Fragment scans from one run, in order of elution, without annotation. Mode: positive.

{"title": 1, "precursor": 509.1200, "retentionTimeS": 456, "masses": [130.0590,149.0280,171.0149,179.1048,184.1707,189.0536,205.0565,207.0611,207.0693,229.0483,230.0541,245.0462,262.0595,263.0935,264.0956,265.1060,265.1189,267.1180,270.1348,361.3106,419.2544,469.0861], "heights": [9,14,12,9,9,15,14,16,24,100,13,10,13,63,10,74,35,10,12,10,11,9]}

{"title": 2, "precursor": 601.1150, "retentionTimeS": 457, "masses": [120.0894,143.1109,207.0614,229.0441,265.1086,266.1076,266.2074,274.1288,305.1087,306.1207,316.1853,377.2450,395.0681,404.2321,453.1207,454.1224,454.1414,501.2343,539.3656,557.3241,571.3018,575.3490], "heights": [11,9,48,24,22,16,14,12,22,11,10,12,24,12,100,10,12,12,10,11,10,11]}

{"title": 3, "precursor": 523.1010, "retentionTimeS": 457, "masses": [167.0762,205.0495,207.0662,221.0395,229.0477,263.0803,263.0927,265.1101,279.0853,299.0895,338.2303,403.1034,404.1057,412.1424,442.2713,451.0890,451.1028,451.1159,452.1115,500.8821,505.2507,523.0972], "heights": [5,5,19,5,56,5,15,5,15,8,6,45,8,5,7,39,100,40,23,6,5,6]}

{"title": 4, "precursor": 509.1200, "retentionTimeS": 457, "masses": [100.1184,149.0240,149.0311,150.0403,171.0093,173.0687,189.0546,205.0593,207.0621,207.0713,225.1170,229.0520,230.0584,239.1104,240.1884,263.0909,265.1082,266.1103,266.1193,267.1194,395.0776,411.1482], "heights": [4,6,3,6,5,4,5,4,21,12,5,22,4,5,4,20,100,10,4,4,4,7]}

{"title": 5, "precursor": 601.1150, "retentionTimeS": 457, "masses": [149.0244,171.0644,263.1392,265.1121,271.1957,279.9463,288.1015,305.1002,305.1080,315.2104,379.6683,414.1236,425.2435,432.1532,449.2500,453.1120,453.1303,454.1147,520.2117,575.3240,579.3013,592.3043], "heights": [38,48,48,87,48,36,36,56,100,43,38,37,45,35,38,69,76,37,36,64,36,38]}

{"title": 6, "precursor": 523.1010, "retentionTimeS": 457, "masses": [121.0279,168.1117,169.0302,173.1419,207.0792,229.0431,229.0530,231.1352,263.0880,264.1009,279.0897,293.1782,327.1284,403.0985,403.1104,404.1050,451.1037,452.0930,452.1096,477.2913,482.1661,491.2312], "heights": [3,3,3,3,4,10,33,3,7,4,5,3,3,15,15,9,100,11,13,7,3,3]}

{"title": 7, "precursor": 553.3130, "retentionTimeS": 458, "masses": [138.1334,250.0720,261.0915,262.0873,262.0969,267.1189,271.2257,279.8353,301.2292,303.1859,308.1172,309.2668,315.1305,369.2802,409.0822,429.2309,507.1838,507.2674,520.2667,520.6923,535.2233,537.2105], "heights": [31,21,98,41,36,24,26,33,27,29,21,20,100,20,27,35,23,22,45,21,33,21]}

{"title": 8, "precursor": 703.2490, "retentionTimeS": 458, "masses": [157.0473,189.0603,207.0601,207.0705,215.0928,247.0975,265.0947,265.1090,297.0891,335.1140,393.2690,413.1223,441.1747,541.9153,549.2968,563.5163,570.1631,627.2198,627.3085,631.8632,657.2622,686.2516], "heights": [11,24,54,30,14,44,21,100,14,11,22,12,10,10,22,15,10,11,17,21,14,10]}

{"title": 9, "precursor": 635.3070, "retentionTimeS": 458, "masses": [239.1304,240.1699,272.0490,327.2526,341.1434,355.0911,369.2264,396.2111,410.1577,457.1477,486.2529,505.8444,528.1496,536.7143,536.7357,551.3166,573.1502,595.2200,595.2703,605.2946,607.3127,618.2825], "heights": [44,28,46,55,56,31,30,28,33,38,30,37,32,29,100,46,28,29,42,41,53,40]}

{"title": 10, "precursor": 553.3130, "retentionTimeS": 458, "masses": [144.0769,149.0281,153.0935,155.0695,227.1226,260.0653,261.0883,261.1188,293.1645,315.1248,315.1379,333.1449,365.1218,378.1904,392.7561,394.1468,408.1994,426.3573,462.2545,468.1015,468.1236,509.2259], "heights": [10,22,24,12,18,15,100,9,11,19,83,11,11,12,13,17,15,13,12,10,10,10]}

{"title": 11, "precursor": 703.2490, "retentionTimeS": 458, "masses": [117.0961,118.0931,157.0453,164.0693,170.0857,189.0640,207.0573,207.0718,247.0939,247.1037,265.1082,267.1363,343.0145,362.1348,363.1029,453.1952,479.0924,537.1575,563.5015,645.2264,653.3525,703.2592], "heights": [5,6,7,5,5,5,12,19,10,20,100,5,5,6,9,6,7,7,12,7,7,55]}

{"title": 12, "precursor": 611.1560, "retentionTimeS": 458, "masses": [207.0586,207.0679,265.1082,266.1098,351.2563,355.1103,357.6608,413.1286,414.1285,423.1971,424.2053,437.2005,437.2216,453.1141,453.1375,454.1199,471.1619,471.1845,472.1643,493.1435,509.2276,531.3605], "heights": [8,10,100,11,9,6,5,6,4,12,8,6,19,41,13,11,30,5,4,8,5,6]}

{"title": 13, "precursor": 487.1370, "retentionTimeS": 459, "masses": [141.0973,149.0242,150.0286,189.0553,190.0662,205.0515,207.0669,247.0952,263.0899,263.1054,265.1096,297.0411,298.0516,311.0597,337.0841,353.0671,354.0682,355.0831,356.0846,369.0918,411.1069,469.1631], "heights": [9,100,14,99,9,94,68,9,79,50,90,46,9,17,10,71,13,48,19,13,21,8]}

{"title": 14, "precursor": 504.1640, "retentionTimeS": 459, "masses": [149.0253,149.0328,189.0565,205.0507,207.0599,207.0685,247.0976,263.0933,265.1081,266.1105,297.0426,311.0612,353.0625,353.0845,355.0816,369.0987,406.2538,411.1094,413.1256,414.1357,469.1480,469.1664], "heights": [12,8,28,31,11,29,10,100,79,11,13,10,17,6,28,16,7,29,36,17,27,7]}

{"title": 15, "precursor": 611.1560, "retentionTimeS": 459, "masses": [157.0523,175.1566,207.0654,265.1089,266.1173,277.2110,295.1699,304.1696,351.2484,417.1859,423.1909,423.2030,423.2198,437.2160,453.1074,453.1232,471.1442,471.1595,471.1785,472.1758,511.1710], "heights": [4,3,15,100,9,3,5,3,4,3,8,18,3,18,10,14,4,9,12,6,6]}

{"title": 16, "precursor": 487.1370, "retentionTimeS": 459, "masses": [149.0233,171.0465,189.0565,205.0524,207.0664,247.0948,263.0935,264.0984,265.1088,266.1156,297.0409,311.0543,312.0615,353.0679,354.0683,354.0843,355.0713,355.0867,369.1002,411.1101,411.1223,413.1284], "heights": [39,13,63,79,77,8,50,8,100,13,32,11,12,43,16,17,12,24,17,12,20,16]}

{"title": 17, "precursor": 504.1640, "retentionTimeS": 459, "masses": [149.0253,179.1094,189.0566,205.0493,207.0640,207.0744,247.0993,263.0912,264.0961,265.1064,265.1180,266.1091,297.0462,311.0589,353.0701,355.0839,369.1035,411.1106,412.1037,413.1236,469.1362,469.1550], "heights": [14,10,46,51,43,27,16,96,21,100,54,11,22,16,71,66,10,32,16,61,14,12]}

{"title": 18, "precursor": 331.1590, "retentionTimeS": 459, "masses": [93.0687,97.0701,105.0389,116.0720,123.1210,131.0829,190.0879,195.1401,204.0458,208.9423,218.1148,218.1618,227.1593,235.0424,245.1418,249.2004,250.1841,264.1572,272.2083,302.1306,302.1635,314.1866], "heights": [33,60,33,30,39,37,39,48,46,61,46,70,39,74,55,80,100,30,39,40,80,55]}

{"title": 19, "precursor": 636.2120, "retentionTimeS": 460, "masses": [207.0673,355.0846,413.1234,414.1271], "heights": [13,8,100,17]}

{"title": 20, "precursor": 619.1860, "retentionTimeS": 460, "masses": [149.0208,171.0642,207.0650,207.0752,265.1070,297.0383,355.0818,356.0839,413.1242,414.1257], "heights": [5,3,18,4,2,3,20,2,100,17]}

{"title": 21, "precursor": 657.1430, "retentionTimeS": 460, "masses": [245.0262,245.0461,246.0215,265.0986,271.1983,359.1084,395.1281,418.1333,440.2288,447.0796,451.0753,452.0811,467.1812,496.4997,529.8259,531.2126,581.0966,582.0909,590.7583,625.1467,639.2788,640.4227], "heights": [56,32,13,18,16,12,17,19,13,12,17,13,13,13,11,12,100,21,16,12,13,12]}

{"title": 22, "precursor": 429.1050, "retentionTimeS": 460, "masses": [147.0875,149.0219,149.0314,150.0315,153.0985,189.0585,205.0416,206.1087,206.1225,207.0674,213.1018,247.0594,263.1005,281.1139,282.1157,282.1299,297.0434,342.2253,357.3629,367.2696,386.2233,412.2964], "heights": [6,25,7,10,9,9,9,7,17,26,8,16,6,100,13,14,11,6,6,7,8,7]}

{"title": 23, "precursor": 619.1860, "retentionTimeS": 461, "masses": [149.0195,149.0270,171.0620,171.0710,189.0576,207.0644,207.0740,247.0947,297.0372,297.0517,355.0830,356.0849,413.1228,413.1464,414.1275,619.1887], "heights": [3,4,4,4,6,17,8,2,4,2,23,2,100,7,16,3]}

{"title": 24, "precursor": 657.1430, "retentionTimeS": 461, "masses": [129.0176,178.1316,183.0864,193.1169,245.0069,245.0271,374.1578,382.2015,393.0609,419.2637,451.0698,451.0917,483.7652,492.1656,493.2609,500.3516,542.7487,558.1852,581.0867,581.1080,616.2149,617.2847], "heights": [51,28,28,40,51,54,48,34,56,30,76,50,29,45,33,29,50,72,87,100,48,52]}

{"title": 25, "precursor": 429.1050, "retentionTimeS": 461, "masses": [121.0646,121.0689,149.0239,189.0574,205.0466,205.0550,206.1176,247.0544,263.0926,277.1612,281.1145,282.1147,282.1299,287.1621,297.0406,311.0534,353.0759,388.1861,388.2146,389.2020,412.2074,412.2862], "heights": [8,3,43,7,11,12,5,8,8,4,100,14,8,3,11,6,13,6,4,5,7,4]}

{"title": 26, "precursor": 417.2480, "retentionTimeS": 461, "masses": [79.0554,110.1068,112.0431,123.1157,145.1014,175.0442,178.8717,179.0589,179.0708,221.0959,236.0218,245.1244,255.1065,276.1328,334.8428,345.1810,373.1994,377.2256,385.2342,390.2038,399.2595,399.3083], "heights": [35,27,50,45,31,34,32,30,100,35,40,23,27,23,34,29,24,56,33,47,66,27]}

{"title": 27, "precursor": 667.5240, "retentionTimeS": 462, "masses": [123.0657,179.0386,191.1063,259.1613,289.1527,367.2596,388.1381,397.2999,397.3159,397.3379,398.2913,421.1822,428.2379,441.2270,465.4168,466.3928,466.4112,583.3345,622.2568,649.5253,650.5485,651.3389], "heights": [22,42,40,24,29,19,23,41,56,31,30,24,22,24,27,26,100,37,30,81,34,23]}

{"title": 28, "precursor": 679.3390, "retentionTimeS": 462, "masses": [149.0298,171.0056,184.2332,242.1332,265.1154,287.1680,297.1772,322.0613,329.1468,384.2207,400.2014,453.1193,456.1898,457.1763,471.1742,579.4518,588.5369,593.2368,626.7851,641.4026,647.3640,651.7401], "heights": [57,43,35,32,34,32,37,34,36,35,43,40,40,100,58,40,34,31,45,55,43,41]}

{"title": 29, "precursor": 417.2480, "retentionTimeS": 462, "masses": [105.0375,125.0003,152.1123,159.0837,174.0681,174.1304,179.0645,191.0475,193.1928,205.0927,206.1190,210.2029,243.0914,243.1365,275.1490,290.1299,337.0434,355.1615,386.1806,399.2310,401.2901,417.2508], "heights": [28,36,29,32,31,29,100,34,32,37,45,48,59,36,77,43,33,31,52,78,30,76]}

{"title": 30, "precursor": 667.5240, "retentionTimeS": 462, "masses": [177.1149,254.2245,265.1048,265.2291,328.1413,370.6716,397.3046,398.3077,408.1895,436.1873,466.4138,467.4051,483.2643,514.9817,567.3367,580.4639,595.1273,610.1011,649.5163,649.5419,650.3159,667.5231], "heights": [17,14,18,20,13,25,62,15,19,13,19,16,13,14,14,13,16,19,30,42,15,100]}

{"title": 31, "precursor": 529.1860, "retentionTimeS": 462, "masses": [149.0237,149.0321,189.0560,205.0296,207.0695,222.1763,253.0822,265.1125,276.7422,282.0762,297.0464,319.2813,355.0817,355.0966,365.2429,365.2681,367.1292,395.4436,413.1331,414.7293,471.1744,511.2556], "heights": [26,37,100,27,61,38,20,34,25,24,51,26,70,18,25,26,42,30,46,32,30,17]}

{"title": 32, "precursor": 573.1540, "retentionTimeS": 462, "masses": [149.0229,185.0072,207.0656,241.2320,247.0616,265.1066,297.0386,305.1006,306.1037,311.0966,339.1878,355.0900,355.1012,381.1908,387.2015,425.1546,426.1722,453.1166,454.1265,467.2368,474.2413,533.1049], "heights": [34,11,28,15,23,40,21,38,12,10,10,14,14,22,10,22,11,100,25,18,13,11]}

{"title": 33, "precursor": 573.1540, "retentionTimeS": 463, "masses": [121.0254,149.0184,149.0250,207.0641,240.2329,241.2362,247.0571,265.1071,281.1426,297.0428,305.0983,305.1134,350.1288,351.1895,355.0722,355.0971,381.1994,413.1199,425.1582,453.1139,543.3683,573.1620], "heights": [18,17,21,31,11,14,19,32,12,33,38,16,26,15,11,20,17,12,40,100,13,23]}

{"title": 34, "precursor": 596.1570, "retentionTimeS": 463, "masses": [100.1144,176.0918,207.0685,210.1491,225.1026,240.2063,265.1100,265.1216,275.0966,311.8013,372.1273,450.1570,452.9749,453.1107,454.1197,497.2864,508.1639,524.1530,525.1591,548.8295,552.2969,566.7916], "heights": [3,4,21,4,4,4,18,7,6,3,4,4,4,22,5,4,3,100,23,5,4,4]}

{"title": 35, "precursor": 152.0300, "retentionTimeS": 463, "masses": [67.0238,69.9957,77.0300,84.9459,91.0526,97.9534,98.9640,102.0408,102.0501,105.0661,124.9687,125.9667,126.0410,126.0528,126.9584,127.0520,150.0441,150.0515], "heights": [28,43,22,19,18,16,47,19,47,19,49,16,58,100,57,56,32,20]}

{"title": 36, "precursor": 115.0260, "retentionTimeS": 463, "masses": [62.0137,63.0230,65.0337,65.0415,73.0092,74.0147,75.0116,75.0160,89.0333,89.0406,90.0360,91.0151], "heights": [26,27,13,13,13,48,13,26,13,100,13,18]}

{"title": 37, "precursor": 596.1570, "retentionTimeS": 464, "masses": [207.0687,216.1092,243.0835,262.1162,265.1098,266.1072,270.0764,275.1386,278.1081,301.1263,307.1327,341.2181,364.1185,453.1168,453.1345,454.1147,465.1185,508.1565,524.1534,524.1837,525.1614,533.1830], "heights": [7,3,3,3,19,4,3,3,5,3,7,4,6,12,3,3,8,9,100,5,33,3]}

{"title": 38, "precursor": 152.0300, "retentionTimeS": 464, "masses": [68.9996,69.9933,70.9919,94.0406,98.9624,99.9495,102.0487,105.0703,110.0404,123.0476,124.9637,125.0368,125.9743,126.0386,126.0477,126.9632,135.0300,150.0494], "heights": [11,9,8,24,22,26,29,9,9,9,20,9,25,16,100,11,9,44]}

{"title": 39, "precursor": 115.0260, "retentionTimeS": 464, "masses": [65.0371,74.0115,74.0181,75.0106,86.0147,89.0394,90.0405,113.0367,113.0429], "heights": [4,10,9,10,4,100,5,5,5]}

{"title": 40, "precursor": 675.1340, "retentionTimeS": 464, "masses": [156.1750,190.0995,207.0688,215.0959,265.0932,265.1064,268.0889,358.2154,407.1484,451.1898,469.0940,477.1839,499.2057,527.1194,527.1374,533.2307,535.1573,549.2524,588.1716,600.6456,645.8264,653.3004], "heights": [7,6,15,9,12,27,14,7,6,7,100,11,8,10,11,21,6,6,12,6,11,18]}

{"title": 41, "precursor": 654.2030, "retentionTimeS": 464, "masses": [149.0236,207.0663,208.0672,208.0768,265.1077,266.1033,266.1127,413.1248], "heights": [17,100,3,2,60,3,7,3]}

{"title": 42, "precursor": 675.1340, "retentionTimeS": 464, "masses": [85.0697,124.0511,171.0015,263.0197,264.0301,265.1053,265.1198,266.1516,293.1944,321.0692,391.1164,452.0897,465.0436,469.0806,483.2470,490.3063,499.2856,527.1277,527.8076,580.4029,627.4425,631.3436], "heights": [15,12,12,100,15,40,16,17,29,12,17,14,13,62,13,24,18,15,18,12,15,16]}

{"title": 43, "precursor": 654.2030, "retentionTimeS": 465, "masses": [149.0283,150.0383,189.0493,207.0674,208.0705,265.1044,265.1153,266.1152,400.2063,413.1122,619.1898,654.1949], "heights": [17,2,2,100,12,39,24,8,2,3,3,6]}

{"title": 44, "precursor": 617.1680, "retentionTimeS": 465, "masses": [149.0251,207.0686,229.0433,265.1071,403.0986,404.1087,413.1258,421.1412,421.1572,443.1274,443.1423,517.1725], "heights": [6,11,10,12,100,9,8,12,10,7,10,5]}

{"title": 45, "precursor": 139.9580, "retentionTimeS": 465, "masses": [58.0234,80.9718,80.9794,89.0417,91.0529,98.9913,100.0756,100.0823,115.0541,122.0278], "heights": [3,6,9,4,3,23,18,4,100,11]}

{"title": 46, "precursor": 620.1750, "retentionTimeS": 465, "masses": [121.0342,149.0225,155.0514,170.1560,207.0590,207.0675,208.0662,266.1122,277.1632,279.1416,280.1241,282.2032,355.2025,414.1216,414.1357,426.6842,447.1076,573.2867,579.1306,581.3294,602.1810,602.2763], "heights": [13,13,9,12,27,100,16,14,14,14,9,16,11,28,28,17,9,10,16,19,11,9]}

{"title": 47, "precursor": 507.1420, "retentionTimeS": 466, "masses": [131.0886,159.1266,189.0519,203.0919,207.0624,207.0780,219.1290,233.1467,251.1573,265.1096,266.1049,266.1158,337.1008,338.9942,357.1344,391.1010,393.2253,420.2162,447.2346,462.2423,489.2148,492.1009], "heights": [5,5,5,5,9,17,5,5,4,100,5,6,5,5,7,5,5,13,6,9,5,5]}

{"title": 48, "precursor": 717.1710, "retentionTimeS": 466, "masses": [161.0615,207.0678,225.1565,265.1040,276.1225,288.7149,291.0960,446.9695,451.0551,453.1229,458.6870,498.1404,514.3071,519.1682,587.3807,607.8329,618.3149,636.1617,678.7922,700.3149,713.5635,717.1691], "heights": [11,6,7,14,7,6,11,7,7,15,8,13,6,7,6,13,7,7,10,12,9,100]}

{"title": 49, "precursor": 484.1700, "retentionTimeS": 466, "masses": [89.0640,114.0967,158.1023,171.0142,187.0730,193.1251,226.1962,255.1445,266.2378,266.3149,269.0489,288.1653,335.1782,366.3350,387.3501,410.8447,423.2584,443.0792,443.2405,449.3592,467.1756,467.2365], "heights": [35,44,28,32,31,37,74,26,98,27,50,100,26,26,38,74,35,29,26,27,36,34]}

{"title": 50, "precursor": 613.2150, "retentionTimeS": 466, "masses": [207.0638,215.0845,215.0927,215.1031,216.0930,216.1060,230.0512,277.0085,285.1121,322.1806,365.1198,367.0743,401.2117,417.8372,422.1505,436.1990,443.2250,456.7265,457.8752,595.1833,604.2982,613.2194], "heights": [14,9,18,9,8,8,9,8,9,7,10,8,8,11,16,8,7,7,8,9,8,100]}

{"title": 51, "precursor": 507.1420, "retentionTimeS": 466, "masses": [87.0450,149.0261,181.0532,194.1234,207.0686,207.0803,223.0940,237.0826,259.1225,260.1007,264.1350,265.1095,282.9676,341.1341,390.1354,408.2043,410.2441,420.2273,444.2765,447.2759,449.1441,458.6686], "heights": [5,10,6,6,12,5,4,4,4,5,4,100,5,4,4,4,4,8,5,5,4,4]}

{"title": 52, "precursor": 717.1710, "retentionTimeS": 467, "masses": [140.0698,187.1045,265.1139,265.1842,355.0939,399.1769,439.0883,453.1183,479.7581,493.1056,516.6877,579.0644,601.1619,645.1668,645.1910,645.2689,657.3726,673.4463,675.9660,683.8717,695.0936,717.1786], "heights": [2,3,3,3,4,2,4,7,3,4,3,2,3,3,3,3,3,2,3,3,3,100]}

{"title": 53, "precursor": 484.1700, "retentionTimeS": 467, "masses": [105.0391,113.1140,123.0515,183.0794,187.1351,194.1059,208.0702,219.1412,230.1217,242.1525,252.0858,261.1505,265.1283,266.2413,288.1702,296.1889,313.1470,332.2175,385.3134,444.2473,457.1974,466.2228], "heights": [49,48,45,37,39,38,37,38,77,37,100,70,79,46,99,48,39,48,42,37,49,78]}

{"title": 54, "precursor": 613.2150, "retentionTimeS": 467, "masses": [125.0855,159.9842,204.0723,215.0909,229.0590,229.0766,258.1221,278.0782,289.0980,348.2414,388.3075,407.1516,409.1272,412.2139,422.1617,514.2134,556.4458,570.0179,573.2741,573.2991,595.2003,613.2215], "heights": [9,6,7,12,7,6,10,6,8,6,7,10,5,6,8,8,5,6,11,6,6,100]}

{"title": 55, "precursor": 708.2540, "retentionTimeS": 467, "masses": [155.0757,265.1121,281.1727,291.0898,333.2079,333.2213,399.2023,404.6966,409.1737,437.6501,473.2660,485.1933,537.1869,542.2786,543.2375,609.1587,650.2250,662.3959,680.3892,682.4042,687.6398,708.2621], "heights": [5,7,3,4,4,9,7,3,5,4,3,6,7,4,3,16,6,3,3,3,4,100]}

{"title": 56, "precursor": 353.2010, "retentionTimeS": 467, "masses": [79.0574,110.9805,120.9988,135.0874,143.0867,144.0772,150.1248,151.0791,154.9584,155.0277,161.1313,166.8923,179.0783,195.0749,199.0909,209.9767,210.2337,244.0921,264.1547,279.1591,313.1402,313.1610], "heights": [5,9,5,5,7,8,11,6,6,5,6,5,5,7,9,9,7,6,5,8,100,10]}

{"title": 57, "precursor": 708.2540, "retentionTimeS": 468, "masses": [106.9660,121.0749,149.0202,255.0899,265.1111,311.1613,333.2021,333.2128,354.1571,399.1942,511.1518,513.1756,530.7336,535.2192,549.3071,609.1503,609.1769,610.1494,610.1675,635.2030,689.3190,708.2625], "heights": [4,6,4,4,5,3,16,9,3,11,5,6,3,4,7,11,9,5,5,3,5,100]}

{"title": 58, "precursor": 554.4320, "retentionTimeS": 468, "masses": [166.1265,253.2341,265.2250,266.2093,266.2202,266.2309,283.2392,284.2220,301.2604,352.3310,353.3124,354.3183,370.3562,406.1881,454.1100,454.1316,466.3678,467.3628,513.3096,536.4419,536.4592,537.4608], "heights": [22,12,30,28,39,13,49,72,17,31,100,13,29,12,20,31,47,15,12,57,18,23]}

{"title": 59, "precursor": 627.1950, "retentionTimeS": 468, "masses": [157.0460,157.0549,189.0033,215.0926,216.0946,256.1557,265.1059,343.1481,421.1498,567.2698], "heights": [5,4,2,100,5,7,2,2,4,2]}

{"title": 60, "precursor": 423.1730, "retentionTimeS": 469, "masses": [112.1187,115.0619,166.1242,186.1048,195.1712,207.0583,212.0625,225.0822,227.1753,240.2335,247.0592,251.1323,264.2104,297.0293,332.2618,350.2045,356.1991,361.2350,364.2750,366.1643,405.1948,419.3204], "heights": [27,25,67,47,34,60,30,26,36,100,41,37,31,34,28,77,40,28,52,35,28,50]}

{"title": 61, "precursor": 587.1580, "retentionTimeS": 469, "masses": [99.0050,99.0109,149.0214,149.0310,157.0513,189.0522,207.0682,247.1022,265.1081,297.0367,302.2380,305.0601,355.0824,363.1083,364.1167,413.1114,413.1302,414.1212,471.1589,569.1828,570.1786,570.2719], "heights": [7,10,19,15,41,18,64,7,100,7,11,10,14,51,15,11,28,8,10,14,7,9]}

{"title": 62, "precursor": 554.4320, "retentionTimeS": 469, "masses": [166.1240,211.0387,253.2294,265.1098,265.2228,266.1101,266.2173,283.2297,283.2397,284.2239,285.2299,306.1059,353.3199,370.3457,383.1157,454.1153,454.1344,466.3709,467.3907,536.2934,536.4470,537.4484], "heights": [17,11,18,21,21,11,30,15,12,50,23,17,100,21,13,29,16,16,14,17,40,15]}

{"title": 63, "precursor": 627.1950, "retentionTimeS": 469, "masses": [87.0442,149.0214,157.0471,157.0582,170.1175,170.1249,207.0668,215.0922,216.0981,228.1692,229.0514,413.1188,413.1339,511.2264,627.1884], "heights": [2,2,7,2,3,4,9,100,9,3,3,4,4,3,4]}

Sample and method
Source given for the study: cover crops
Preparation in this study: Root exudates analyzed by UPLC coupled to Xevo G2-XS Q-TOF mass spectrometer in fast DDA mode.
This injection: material: root exudate
Study: CoverCrop RootExudates LCMS/MS DDA
Tags: cover crops
